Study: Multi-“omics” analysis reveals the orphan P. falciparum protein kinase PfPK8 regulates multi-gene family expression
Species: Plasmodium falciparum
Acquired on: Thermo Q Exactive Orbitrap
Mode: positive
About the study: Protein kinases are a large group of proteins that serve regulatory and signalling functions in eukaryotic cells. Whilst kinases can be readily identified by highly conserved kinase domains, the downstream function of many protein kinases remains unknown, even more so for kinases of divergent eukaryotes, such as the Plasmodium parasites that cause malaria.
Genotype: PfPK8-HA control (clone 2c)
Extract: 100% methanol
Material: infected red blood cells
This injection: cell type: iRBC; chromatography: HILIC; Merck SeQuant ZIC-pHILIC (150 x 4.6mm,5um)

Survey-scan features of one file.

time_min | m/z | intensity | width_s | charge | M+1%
3.63 | 792.574 | 3.3e7 | 15 | 1 | 44
3.63 | 790.559 | 2.7e7 | 16 | 1 | 45
3.63 | 814.558 | 9.1e6 | 16 | 1 | 44
3.63 | 603.533 | 7.5e6 | 17 | 1 | 41
3.63 | 816.573 | 4.9e6 | 13 | 1 | 37
3.63 | 601.517 | 4.9e6 | 16 | 1 | 42
3.63 | 840.573 | 3.0e6 | 15 | 1 | 44
3.63 | 778.560 | 2.6e6 | 15 | - | -
3.63 | 773.532 | 2.1e6 | 14 | 1 | 72
3.63 | 88.064 | 1.9e6 | 15 | - | -
3.63 | 842.589 | 1.9e6 | 15 | 1 | 57
3.63 | 87.840 | 1.6e6 | 16 | - | -
3.63 | 771.516 | 1.5e6 | 15 | 1 | 48
3.64 | 766.559 | 3.2e7 | 16 | 1 | 44
3.64 | 788.543 | 1.8e7 | 17 | - | -
3.64 | 764.543 | 1.7e7 | 15 | 1 | 45
3.64 | 577.518 | 9.5e6 | 18 | 1 | 42
3.64 | 749.532 | 4.5e6 | 15 | - | -
3.64 | 763.532 | 4.0e6 | 16 | - | -
3.64 | 575.502 | 3.8e6 | 17 | 1 | 46
3.64 | 775.548 | 3.3e6 | 15 | 1 | 76
3.64 | 599.502 | 2.9e6 | 14 | 1 | 41
3.64 | 747.516 | 2.0e6 | 14 | 1 | 46
3.64 | 85.173 | 1.9e6 | 13 | - | -
3.64 | 752.544 | 1.6e6 | 15 | 1 | 38
3.69 | 780.575 | 2.3e6 | 16 | 1 | 39
3.69 | 738.528 | 2.1e6 | 13 | - | -
3.69 | 750.535 | 2.1e6 | 15 | 1 | 27
3.69 | 573.486 | 1.8e6 | 16 | 1 | 46
3.69 | 777.558 | 1.5e6 | 18 | - | -
3.70 | 789.547 | 9.4e6 | 17 | - | -
3.70 | 762.528 | 9.0e6 | 16 | - | -
3.70 | 768.556 | 3.7e6 | 48 | - | -
3.72 | 812.543 | 8.8e6 | 17 | - | -
3.72 | 786.528 | 7.5e6 | 17 | 1 | 49
3.73 | 838.558 | 3.4e6 | 16 | 1 | 47
3.73 | 784.512 | 2.0e6 | 13 | - | -
3.75 | 810.527 | 3.3e6 | 15 | 1 | 57
3.75 | 605.548 | 2.6e6 | 23 | - | -
3.75 | 878.575 | 2.2e6 | 15 | 1 | 47
3.76 | 813.547 | 4.4e6 | 17 | - | -
3.76 | 836.543 | 3.3e6 | 16 | 1 | 65
3.78 | 760.513 | 1.4e6 | 13 | 1 | 49
3.78 | 1030.803 | 1.4e6 | 14 | - | -
3.79 | 760.201 | 9.3e6 | 13 | 1 | 71
3.79 | 834.220 | 6.4e6 | 13 | 1 | 74
3.79 | 908.240 | 4.1e6 | 15 | 1 | 88
3.79 | 854.575 | 1.5e6 | 15 | - | -
3.81 | 686.182 | 1.1e7 | 13 | 1 | 69
3.81 | 880.590 | 2.8e6 | 15 | 1 | 45
3.81 | 700.237 | 1.6e6 | 14 | 1 | 66
3.82 | 626.218 | 1.9e6 | 12 | - | -
3.82 | 598.540 | 1.6e6 | 12 | 1 | 43
3.84 | 638.571 | 3.2e7 | 11 | 1 | 43
3.84 | 612.556 | 2.9e7 | 12 | 1 | 41
3.84 | 636.556 | 2.5e7 | 11 | 1 | 43
3.84 | 634.540 | 1.8e7 | 11 | 1 | 46
3.84 | 610.540 | 1.4e7 | 11 | 1 | 44
3.84 | 612.163 | 1.3e7 | 14 | 1 | 59
3.84 | 640.586 | 1.3e7 | 12 | 1 | 36
3.84 | 660.556 | 1.1e7 | 11 | 1 | 48
3.84 | 536.165 | 7.2e6 | 12 | 1 | 47
3.84 | 632.525 | 6.3e6 | 10 | 1 | 50
3.84 | 662.571 | 6.1e6 | 11 | 1 | 39
3.84 | 608.525 | 5.9e6 | 11 | 1 | 41
3.84 | 658.540 | 5.2e6 | 12 | 1 | 52
3.84 | 610.184 | 3.4e6 | 13 | 1 | 53
3.84 | 339.288 | 3.2e6 | 12 | - | -
3.84 | 584.525 | 3.0e6 | 10 | 1 | 38
3.84 | 688.586 | 2.8e6 | 10 | 1 | 53
3.84 | 670.468 | 2.8e6 | 12 | 1 | 42
3.84 | 698.498 | 2.6e6 | 12 | 1 | 45
3.84 | 983.259 | 2.5e6 | 14 | 1 | 89
3.84 | 684.556 | 2.4e6 | 8 | 1 | 41
3.84 | 626.572 | 2.4e6 | 12 | 1 | 44
3.84 | 882.605 | 2.3e6 | 15 | 1 | 52
3.84 | 624.556 | 2.1e6 | 10 | 1 | 39
3.84 | 628.199 | 1.5e6 | 9 | 1 | 46
3.85 | 538.142 | 7.4e6 | 13 | - | -
3.85 | 686.571 | 4.8e6 | 9 | 1 | 42
3.85 | 539.144 | 4.5e6 | 14 | - | -
3.85 | 540.142 | 3.0e6 | 15 | - | -
3.85 | 982.261 | 2.4e6 | 16 | - | -
3.85 | 313.273 | 2.2e6 | 12 | - | -
3.85 | 656.525 | 1.5e6 | 11 | 1 | 40
3.87 | 552.197 | 1.9e6 | 14 | - | -
3.90 | 794.567 | 3.2e6 | 20 | - | -
3.90 | 1056.282 | 1.8e6 | 14 | - | -
3.94 | 832.585 | 2.4e6 | 15 | 1 | 53
3.96 | 810.599 | 1.5e7 | 26 | - | -
3.96 | 806.569 | 1.1e7 | 17 | 1 | 45
3.96 | 836.615 | 7.4e6 | 22 | 1 | 48
3.96 | 834.600 | 6.4e6 | 19 | 1 | 55
3.96 | 740.521 | 3.2e6 | 27 | - | -
3.96 | 464.126 | 3.0e6 | 12 | - | -
3.96 | 738.507 | 1.9e6 | 19 | - | -
3.97 | 784.584 | 4.6e7 | 29 | - | -
3.97 | 808.585 | 3.0e7 | 21 | 1 | 51
3.97 | 783.573 | 1.8e7 | 23 | - | -
3.97 | 760.439 | 2.6e6 | 9 | 1 | 44
